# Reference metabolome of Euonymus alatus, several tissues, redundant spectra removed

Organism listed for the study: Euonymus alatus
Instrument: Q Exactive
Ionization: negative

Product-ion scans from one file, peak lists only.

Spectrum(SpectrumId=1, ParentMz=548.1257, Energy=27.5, data=[
    (59.0138, 4),
    (61.9883, 100)
])

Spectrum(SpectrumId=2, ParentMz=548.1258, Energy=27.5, data=[
    (61.9883, 100)
])

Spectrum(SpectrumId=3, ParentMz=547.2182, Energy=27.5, data=[
    (59.0138, 100)
])

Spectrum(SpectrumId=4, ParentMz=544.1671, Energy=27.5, data=[
    (61.9883, 100)
])

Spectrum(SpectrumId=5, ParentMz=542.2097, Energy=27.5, data=[
    (61.9883, 100)
])

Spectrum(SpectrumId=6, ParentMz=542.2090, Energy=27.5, data=[
    (61.9883, 100)
])

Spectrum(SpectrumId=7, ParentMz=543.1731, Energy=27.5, data=[
    (78.9591, 17),
    (96.9601, 100),
    (96.9695, 31)
])

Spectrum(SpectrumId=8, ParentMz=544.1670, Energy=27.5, data=[
    (61.9883, 100)
])

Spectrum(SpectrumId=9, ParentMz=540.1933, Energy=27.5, data=[
    (61.9883, 100)
])

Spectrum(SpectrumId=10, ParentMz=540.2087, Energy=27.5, data=[
    (61.9883, 20),
    (72.0091, 13),
    (78.9590, 9),
    (147.0452, 41),
    (149.0245, 11),
    (150.0322, 17),
    (164.0482, 6),
    (164.0716, 100),
    (165.0556, 43),
    (195.0662, 19),
    (327.1082, 13)
])

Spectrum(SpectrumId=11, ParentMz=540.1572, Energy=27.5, data=[
    (61.9883, 100)
])

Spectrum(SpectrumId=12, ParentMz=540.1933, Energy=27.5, data=[
    (61.9883, 100)
])

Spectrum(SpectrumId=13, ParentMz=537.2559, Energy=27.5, data=[
    (61.9883, 71),
    (78.9591, 23),
    (140.0120, 6),
    (196.0380, 10),
    (255.2329, 100),
    (256.2363, 6),
    (452.2781, 50),
    (453.2805, 5),
    (537.2553, 20)
])

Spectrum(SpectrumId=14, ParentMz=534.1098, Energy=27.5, data=[
    (59.0138, 12),
    (61.9883, 100),
    (69.0346, 3),
    (71.0138, 4),
    (147.0455, 4),
    (373.1282, 6)
])

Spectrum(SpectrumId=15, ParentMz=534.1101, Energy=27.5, data=[
    (59.0138, 16),
    (61.9883, 100),
    (71.0138, 4),
    (101.0246, 4),
    (147.0452, 4),
    (223.1338, 10)
])

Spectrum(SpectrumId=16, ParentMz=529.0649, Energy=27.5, data=[
    (59.0138, 6),
    (61.9883, 8),
    (79.9574, 4),
    (96.9601, 100),
    (431.0981, 5)
])

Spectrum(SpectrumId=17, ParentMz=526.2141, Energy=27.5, data=[
    (61.9883, 100)
])

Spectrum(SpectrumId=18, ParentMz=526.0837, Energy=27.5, data=[
    (61.9883, 100),
    (151.0039, 7),
    (243.0301, 5),
    (255.0297, 13),
    (271.0243, 24),
    (300.0277, 56),
    (301.0346, 30),
    (407.2639, 4),
    (463.0882, 69),
    (464.0923, 8)
])

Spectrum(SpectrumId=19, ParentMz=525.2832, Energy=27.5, data=[
    (59.0137, 60),
    (61.9883, 100),
    (245.2350, 28),
    (301.0342, 41),
    (463.0873, 36),
    (464.9670, 32)
])

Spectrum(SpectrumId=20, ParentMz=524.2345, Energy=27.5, data=[
    (59.0138, 28),
    (61.9883, 100),
    (71.0138, 4),
    (392.2735, 7)
])

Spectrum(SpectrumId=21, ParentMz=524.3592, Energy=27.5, data=[
    (61.9883, 100)
])

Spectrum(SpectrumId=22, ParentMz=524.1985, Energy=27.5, data=[
    (61.9883, 100)
])

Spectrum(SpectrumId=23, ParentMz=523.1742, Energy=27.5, data=[
    (59.0137, 41),
    (61.9882, 100),
    (64.9172, 31),
    (65.0521, 27),
    (108.1131, 42),
    (241.0704, 39),
    (256.8408, 29)
])

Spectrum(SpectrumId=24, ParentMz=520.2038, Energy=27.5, data=[
    (59.0138, 26),
    (61.9883, 100),
    (71.0137, 4),
    (73.0295, 5),
    (101.0245, 4),
    (403.2343, 4)
])

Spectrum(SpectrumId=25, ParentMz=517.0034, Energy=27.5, data=[
    (59.0138, 63),
    (174.9924, 27),
    (201.0255, 7),
    (217.0029, 100),
    (359.0145, 12),
    (374.9919, 52)
])

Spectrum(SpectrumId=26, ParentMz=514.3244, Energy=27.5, data=[
    (61.9883, 100)
])

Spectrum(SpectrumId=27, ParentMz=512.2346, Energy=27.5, data=[
    (59.0138, 7),
    (61.9883, 100)
])

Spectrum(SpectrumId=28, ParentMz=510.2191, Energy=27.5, data=[
    (61.9883, 100)
])

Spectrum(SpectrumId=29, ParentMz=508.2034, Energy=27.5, data=[
    (61.9883, 100)
])

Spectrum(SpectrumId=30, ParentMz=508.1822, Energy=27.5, data=[
    (59.0139, 41),
    (61.0182, 5),
    (61.9883, 100),
    (78.9592, 7),
    (145.0293, 9),
    (148.8074, 4),
    (232.8451, 5),
    (301.1198, 4),
    (414.5100, 5),
    (468.2728, 5)
])

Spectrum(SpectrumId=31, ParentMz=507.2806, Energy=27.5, data=[
    (59.0138, 12),
    (71.0138, 4),
    (87.0452, 3),
    (125.0973, 5),
    (171.1027, 10),
    (371.2440, 6),
    (389.2543, 100),
    (390.2579, 10),
    (507.2805, 55)
])

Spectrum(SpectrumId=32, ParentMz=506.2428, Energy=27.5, data=[
    (61.9882, 92),
    (95.1296, 55),
    (96.9600, 100),
    (164.0086, 54),
    (311.7582, 67),
    (360.1379, 66),
    (413.0900, 69)
])

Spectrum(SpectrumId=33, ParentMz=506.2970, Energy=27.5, data=[
    (61.9883, 100),
    (78.9591, 7),
    (152.9958, 12),
    (279.2329, 36)
])

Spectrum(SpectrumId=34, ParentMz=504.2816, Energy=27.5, data=[
    (61.9883, 100),
    (78.9591, 5),
    (152.9960, 7),
    (277.2173, 20)
])

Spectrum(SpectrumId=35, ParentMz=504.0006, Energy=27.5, data=[
    (59.0138, 24),
    (61.9883, 100),
    (174.9922, 5),
    (202.0270, 3),
    (203.0225, 3),
    (204.0002, 6),
    (217.0029, 22),
    (218.0064, 7),
    (219.9775, 55),
    (360.0167, 6),
    (361.0128, 7),
    (361.9866, 21)
])

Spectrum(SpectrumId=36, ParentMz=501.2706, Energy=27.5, data=[
    (59.0138, 100),
    (71.0138, 3),
    (399.2384, 5)
])

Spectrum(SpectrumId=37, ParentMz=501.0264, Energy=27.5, data=[
    (59.0138, 78),
    (157.0359, 4),
    (174.9924, 22),
    (201.0254, 33),
    (217.0029, 100),
    (359.0146, 59),
    (360.0163, 6)
])

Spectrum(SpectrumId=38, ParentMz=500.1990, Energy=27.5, data=[
    (59.0138, 7),
    (61.9883, 100)
])

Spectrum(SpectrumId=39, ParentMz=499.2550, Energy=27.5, data=[
    (59.0138, 100)
])

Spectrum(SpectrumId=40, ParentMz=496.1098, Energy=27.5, data=[
    (61.9883, 100)
])

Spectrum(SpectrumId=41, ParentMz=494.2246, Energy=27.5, data=[
    (59.0138, 4),
    (61.9883, 100)
])

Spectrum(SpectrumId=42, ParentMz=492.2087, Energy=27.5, data=[
    (59.0137, 10),
    (61.9883, 100),
    (71.0139, 3),
    (329.0267, 8),
    (330.0323, 5),
    (375.2749, 5)
])

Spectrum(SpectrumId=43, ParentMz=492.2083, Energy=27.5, data=[
    (59.0138, 8),
    (61.9883, 100),
    (71.0138, 5)
])

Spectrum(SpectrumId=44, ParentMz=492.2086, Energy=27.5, data=[
    (61.9883, 100)
])

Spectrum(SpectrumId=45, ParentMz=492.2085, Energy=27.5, data=[
    (59.0138, 4),
    (61.9883, 100)
])

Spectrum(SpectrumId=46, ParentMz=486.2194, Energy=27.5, data=[
    (61.9883, 100)
])

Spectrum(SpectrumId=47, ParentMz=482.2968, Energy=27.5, data=[
    (61.9883, 100),
    (78.9591, 7),
    (152.9959, 15),
    (255.2328, 55)
])

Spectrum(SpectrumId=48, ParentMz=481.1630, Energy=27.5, data=[
    (59.0137, 100),
    (59.9166, 38),
    (61.9882, 89),
    (96.9597, 45),
    (109.8458, 41),
    (142.1409, 35),
    (152.9241, 38),
    (256.2370, 37),
    (369.3474, 43)
])

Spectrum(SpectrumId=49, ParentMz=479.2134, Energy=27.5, data=[
    (59.0147, 14),
    (71.0149, 13),
    (73.0305, 5),
    (85.0307, 6),
    (89.0257, 3),
    (101.0257, 11),
    (113.0259, 4),
    (199.1340, 8),
    (361.1866, 100),
    (362.1901, 9),
    (479.2113, 32)
])

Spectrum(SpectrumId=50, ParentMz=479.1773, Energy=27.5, data=[
    (59.0138, 4),
    (137.0245, 6),
    (153.0195, 5),
    (165.0193, 48),
    (168.0428, 4),
    (180.0428, 36),
    (183.0662, 9),
    (195.0662, 100),
    (196.0696, 5),
    (243.0872, 5),
    (479.1757, 4)
])

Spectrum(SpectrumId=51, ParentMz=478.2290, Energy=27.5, data=[
    (59.0138, 11),
    (61.9883, 100),
    (74.0246, 4)
])

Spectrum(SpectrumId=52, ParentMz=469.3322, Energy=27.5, data=[
    (325.2538, 1),
    (469.3320, 100)
])

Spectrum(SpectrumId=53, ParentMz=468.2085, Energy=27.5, data=[
    (61.9883, 100)
])

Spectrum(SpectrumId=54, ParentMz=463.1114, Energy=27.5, data=[
    (78.9589, 7),
    (149.0010, 33),
    (194.9885, 100),
    (255.0301, 7),
    (271.0247, 16),
    (300.0274, 25),
    (301.0347, 12),
    (463.1119, 58)
])

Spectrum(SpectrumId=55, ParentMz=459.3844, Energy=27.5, data=[
    (459.3846, 100)
])

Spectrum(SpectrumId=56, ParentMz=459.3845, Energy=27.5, data=[
    (59.0137, 1),
    (459.3847, 100)
])

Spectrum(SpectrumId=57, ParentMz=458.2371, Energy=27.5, data=[
    (60.0090, 76),
    (69.9917, 5),
    (163.1127, 4),
    (337.2172, 100),
    (338.2207, 14),
    (458.2362, 11)
])

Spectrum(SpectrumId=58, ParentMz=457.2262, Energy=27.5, data=[
    (99.9258, 5),
    (100.9335, 6),
    (115.9208, 100),
    (116.9208, 5),
    (116.9287, 6),
    (172.9546, 4),
    (457.2267, 4)
])

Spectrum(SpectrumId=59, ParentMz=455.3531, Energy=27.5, data=[
    (455.3529, 100)
])

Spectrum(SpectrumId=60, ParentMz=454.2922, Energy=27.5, data=[
    (61.9883, 100)
])

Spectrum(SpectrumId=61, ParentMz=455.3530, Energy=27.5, data=[
    (407.3314, 1),
    (455.3529, 100)
])

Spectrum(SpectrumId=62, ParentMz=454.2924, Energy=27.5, data=[
    (61.9883, 100),
    (70.1000, 3)
])

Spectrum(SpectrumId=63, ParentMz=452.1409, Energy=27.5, data=[
    (59.0139, 4),
    (61.9883, 100),
    (121.0295, 4)
])

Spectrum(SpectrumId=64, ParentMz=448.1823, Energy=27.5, data=[
    (59.0138, 19),
    (61.9883, 100)
])

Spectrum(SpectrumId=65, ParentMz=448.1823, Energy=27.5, data=[
    (59.0138, 12),
    (61.9883, 100)
])

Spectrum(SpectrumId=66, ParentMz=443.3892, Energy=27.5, data=[
    (443.3892, 100)
])

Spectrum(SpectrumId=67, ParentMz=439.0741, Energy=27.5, data=[
    (78.9591, 25),
    (96.9601, 100),
    (96.9696, 49)
])

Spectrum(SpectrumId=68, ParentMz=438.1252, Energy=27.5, data=[
    (61.9883, 100)
])

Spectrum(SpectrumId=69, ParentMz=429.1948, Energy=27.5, data=[
    (99.9258, 5),
    (100.9336, 4),
    (115.9208, 100),
    (116.9208, 5),
    (116.9287, 7),
    (172.9545, 5),
    (429.1946, 3)
])

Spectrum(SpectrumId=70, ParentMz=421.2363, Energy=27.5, data=[
    (69.9551, 7),
    (163.1128, 100),
    (164.1164, 7),
    (185.0217, 5),
    (339.2328, 67),
    (340.2365, 10)
])

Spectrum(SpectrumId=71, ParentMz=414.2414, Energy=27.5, data=[
    (78.9591, 100),
    (110.9853, 65),
    (414.2412, 49)
])

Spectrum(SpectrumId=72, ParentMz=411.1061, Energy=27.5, data=[
    (59.0138, 31),
    (71.0139, 35),
    (80.9653, 15),
    (87.0089, 36),
    (89.0246, 27),
    (96.9601, 38),
    (96.9698, 20),
    (99.0086, 26),
    (149.0249, 16),
    (150.0324, 28),
    (165.0557, 43),
    (175.0242, 18),
    (195.0663, 22),
    (211.0616, 19),
    (263.0579, 18),
    (323.0184, 15),
    (327.1083, 17),
    (411.0999, 100)
])

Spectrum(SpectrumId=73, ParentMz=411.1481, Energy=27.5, data=[
    (58.9960, 19),
    (59.0138, 11),
    (102.9859, 100),
    (120.9962, 5),
    (163.0069, 6),
    (247.1339, 9),
    (411.1488, 3)
])

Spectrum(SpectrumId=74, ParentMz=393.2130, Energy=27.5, data=[
    (59.0138, 100)
])
